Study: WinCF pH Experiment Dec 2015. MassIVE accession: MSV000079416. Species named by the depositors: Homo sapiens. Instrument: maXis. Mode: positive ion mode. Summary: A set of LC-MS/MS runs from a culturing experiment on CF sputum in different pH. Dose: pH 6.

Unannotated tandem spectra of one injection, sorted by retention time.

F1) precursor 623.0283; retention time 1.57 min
[mz[136.0609] = 628, mz[188.0660] = 999, mz[202.0740] = 378, mz[205.1044] = 556, mz[227.0684] = 419, mz[269.9403] = 483, mz[341.2258] = 395, mz[343.0460] = 628, mz[354.9484] = 516, mz[355.2106] = 371, mz[361.1362] = 387, mz[379.1685] = 765, mz[381.2073] = 500, mz[404.8275] = 395, mz[408.0016] = 371, mz[448.1384] = 459, mz[455.9908] = 451, mz[475.9860] = 709, mz[478.0030] = 435, mz[487.0335] = 636, mz[523.2818] = 338, mz[539.9832] = 371, mz[544.9106] = 475, mz[554.1891] = 676, mz[558.0079] = 411, mz[584.1224] = 330, mz[586.2143] = 564, mz[620.9111] = 395]

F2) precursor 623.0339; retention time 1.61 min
[mz[97.0264] = 357, mz[132.1003] = 390, mz[188.0686] = 593, mz[205.0976] = 349, mz[223.0902] = 373, mz[227.0777] = 406, mz[249.0584] = 252, mz[261.0490] = 503, mz[288.9901] = 422, mz[303.0259] = 406, mz[355.3453] = 422, mz[360.0149] = 284, mz[394.0248] = 317, mz[414.9657] = 487, mz[415.9503] = 341, mz[431.1572] = 341, mz[439.9861] = 349, mz[448.3612] = 414, mz[471.2896] = 268, mz[477.1556] = 325, mz[478.0113] = 569, mz[478.9986] = 292, mz[525.1340] = 333, mz[540.0173] = 642, mz[558.0350] = 414, mz[586.2477] = 707, mz[597.9199] = 341, mz[623.0251] = 999]

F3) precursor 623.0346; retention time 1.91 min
[mz[123.9876] = 468, mz[172.1113] = 860, mz[247.9865] = 405, mz[261.1035] = 531, mz[312.9231] = 670, mz[340.2386] = 544, mz[351.9644] = 784, mz[354.9407] = 734, mz[371.0061] = 481, mz[415.9625] = 835, mz[416.8874] = 556, mz[416.9848] = 455, mz[419.1229] = 443, mz[444.9329] = 721, mz[478.9583] = 556, mz[481.8657] = 481, mz[495.9711] = 417, mz[501.1290] = 481, mz[503.2763] = 455, mz[530.0747] = 708, mz[540.0059] = 645, mz[541.0007] = 531, mz[558.0186] = 430, mz[574.8907] = 493, mz[617.1418] = 481, mz[618.6738] = 430, mz[620.2372] = 405, mz[623.0319] = 999]

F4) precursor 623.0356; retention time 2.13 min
[mz[125.9900] = 359, mz[175.1526] = 316, mz[271.9364] = 438, mz[284.1040] = 388, mz[287.9536] = 295, mz[299.1695] = 273, mz[335.0516] = 287, mz[357.1804] = 410, mz[358.8655] = 230, mz[359.0426] = 345, mz[359.2422] = 381, mz[365.1329] = 388, mz[386.8836] = 295, mz[413.9662] = 309, mz[415.9789] = 388, mz[420.3816] = 316, mz[434.0145] = 395, mz[454.5240] = 302, mz[457.9830] = 403, mz[477.9809] = 352, mz[478.0595] = 424, mz[482.5382] = 287, mz[495.1306] = 280, mz[496.0334] = 395, mz[525.6902] = 266, mz[540.0217] = 848, mz[593.6550] = 252, mz[623.0385] = 999]

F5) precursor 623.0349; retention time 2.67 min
[mz[129.0471] = 395, mz[163.0304] = 605, mz[256.0682] = 483, mz[287.0260] = 411, mz[287.9226] = 403, mz[289.9399] = 459, mz[295.2036] = 524, mz[313.1230] = 395, mz[342.0407] = 282, mz[371.1049] = 306, mz[377.8487] = 387, mz[389.8954] = 290, mz[392.0180] = 371, mz[393.9490] = 435, mz[415.9681] = 322, mz[436.8259] = 387, mz[441.9389] = 347, mz[450.7841] = 419, mz[450.9825] = 290, mz[455.9991] = 492, mz[470.2406] = 403, mz[475.7271] = 314, mz[477.9949] = 427, mz[512.0275] = 548, mz[540.0134] = 483, mz[541.0182] = 540, mz[602.0285] = 306, mz[623.0308] = 999]

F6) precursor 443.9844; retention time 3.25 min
[mz[129.1018] = 223, mz[136.0664] = 129, mz[154.1148] = 133, mz[155.0805] = 186, mz[187.1065] = 340, mz[199.1042] = 131, mz[204.0797] = 141, mz[206.1467] = 125, mz[219.1027] = 135, mz[220.1544] = 139, mz[223.1733] = 164, mz[227.1446] = 999, mz[233.1541] = 129, mz[238.1098] = 125, mz[270.1479] = 139, mz[284.1710] = 141, mz[290.1640] = 164, mz[298.6916] = 127, mz[300.1491] = 129, mz[320.6791] = 135, mz[325.2377] = 125, mz[328.9156] = 125, mz[354.8172] = 135, mz[356.0915] = 133, mz[363.6907] = 141, mz[381.6809] = 129, mz[385.6605] = 158, mz[442.2361] = 184]

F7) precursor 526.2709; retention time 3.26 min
[mz[127.0855] = 319, mz[129.1061] = 90, mz[143.0763] = 202, mz[155.0786] = 134, mz[164.9195] = 96, mz[169.1148] = 98, mz[171.0726] = 130, mz[185.1261] = 93, mz[186.1228] = 93, mz[187.0994] = 95, mz[189.0853] = 214, mz[195.1181] = 135, mz[199.1120] = 93, mz[228.1008] = 99, mz[245.1133] = 463, mz[249.1274] = 98, mz[266.1842] = 118, mz[290.1606] = 119, mz[306.6948] = 90, mz[317.1609] = 109, mz[342.1637] = 999, mz[343.2374] = 92, mz[357.1727] = 115, mz[406.2286] = 100, mz[411.1920] = 99, mz[414.2372] = 95, mz[420.7280] = 92, mz[439.2025] = 96]

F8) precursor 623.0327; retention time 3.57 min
[mz[113.9933] = 680, mz[135.0134] = 443, mz[136.0572] = 535, mz[138.0540] = 638, mz[143.1096] = 494, mz[165.1009] = 535, mz[166.0448] = 546, mz[231.0977] = 618, mz[233.0723] = 515, mz[290.9367] = 628, mz[299.9712] = 463, mz[311.9815] = 607, mz[337.2203] = 638, mz[377.1196] = 494, mz[382.8899] = 504, mz[398.8937] = 515, mz[413.1214] = 515, mz[445.0506] = 535, mz[475.9947] = 824, mz[477.9813] = 525, mz[520.2258] = 607, mz[524.8383] = 463, mz[537.1240] = 690, mz[539.9705] = 525, mz[540.0119] = 731, mz[541.0020] = 453, mz[558.7803] = 628, mz[623.0360] = 999]

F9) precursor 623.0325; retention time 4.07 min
[mz[101.0761] = 500, mz[154.0877] = 452, mz[158.9648] = 412, mz[160.0997] = 515, mz[176.0641] = 476, mz[189.1034] = 365, mz[197.1059] = 515, mz[284.9961] = 404, mz[296.2300] = 373, mz[307.7578] = 745, mz[312.8811] = 436, mz[342.1667] = 500, mz[351.9585] = 880, mz[373.1922] = 389, mz[384.8062] = 365, mz[387.1730] = 500, mz[391.0435] = 468, mz[391.0789] = 444, mz[399.0367] = 373, mz[402.8421] = 349, mz[413.9461] = 357, mz[415.9605] = 500, mz[417.2003] = 397, mz[468.2265] = 611, mz[477.9745] = 658, mz[483.9193] = 460, mz[526.8807] = 357, mz[623.0250] = 999]

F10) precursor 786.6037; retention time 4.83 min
[mz[142.9334] = 81, mz[183.1072] = 100, mz[184.0715] = 999, mz[186.1215] = 92, mz[239.0707] = 102, mz[243.1360] = 146, mz[261.1676] = 115, mz[284.0802] = 88, mz[284.8883] = 109, mz[299.1553] = 82, mz[305.1437] = 86, mz[359.1965] = 92, mz[385.0981] = 94, mz[399.1830] = 82, mz[430.2451] = 100, mz[453.3460] = 88, mz[470.9095] = 94, mz[544.6362] = 100, mz[560.0209] = 92, mz[560.3408] = 92, mz[598.8726] = 107, mz[644.0018] = 84, mz[651.1956] = 94, mz[660.8444] = 86, mz[681.6414] = 90, mz[695.8528] = 102, mz[711.5891] = 125, mz[782.5424] = 96]

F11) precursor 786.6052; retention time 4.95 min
[mz[136.0989] = 84, mz[176.1432] = 95, mz[184.0709] = 999, mz[185.0721] = 200, mz[186.0785] = 86, mz[190.1601] = 109, mz[241.1103] = 102, mz[277.1606] = 95, mz[284.8619] = 80, mz[332.9082] = 96, mz[348.0794] = 89, mz[368.2889] = 80, mz[384.1747] = 89, mz[397.3072] = 107, mz[407.1108] = 96, mz[429.0878] = 84, mz[438.2005] = 89, mz[446.9021] = 93, mz[452.8685] = 113, mz[504.2628] = 98, mz[511.8534] = 82, mz[524.6289] = 87, mz[550.1626] = 91, mz[605.0630] = 100, mz[609.2561] = 91, mz[616.7572] = 100, mz[643.0648] = 80, mz[786.6141] = 173]

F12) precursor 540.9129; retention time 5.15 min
[mz[124.0850] = 32, mz[142.9384] = 34, mz[152.9983] = 192, mz[181.0603] = 46, mz[200.9499] = 89, mz[202.9498] = 115, mz[210.0662] = 168, mz[210.1189] = 34, mz[211.0703] = 72, mz[273.1079] = 37, mz[274.0309] = 154, mz[288.9968] = 46, mz[290.0014] = 32, mz[299.1031] = 40, mz[352.9457] = 997, mz[353.9505] = 200, mz[354.9428] = 999, mz[355.9472] = 148, mz[379.0306] = 531, mz[380.0345] = 187, mz[381.0293] = 367, mz[382.0271] = 81, mz[457.9519] = 69, mz[458.9412] = 44, mz[459.9461] = 74, mz[538.2715] = 33, mz[538.9203] = 252, mz[540.9120] = 285]
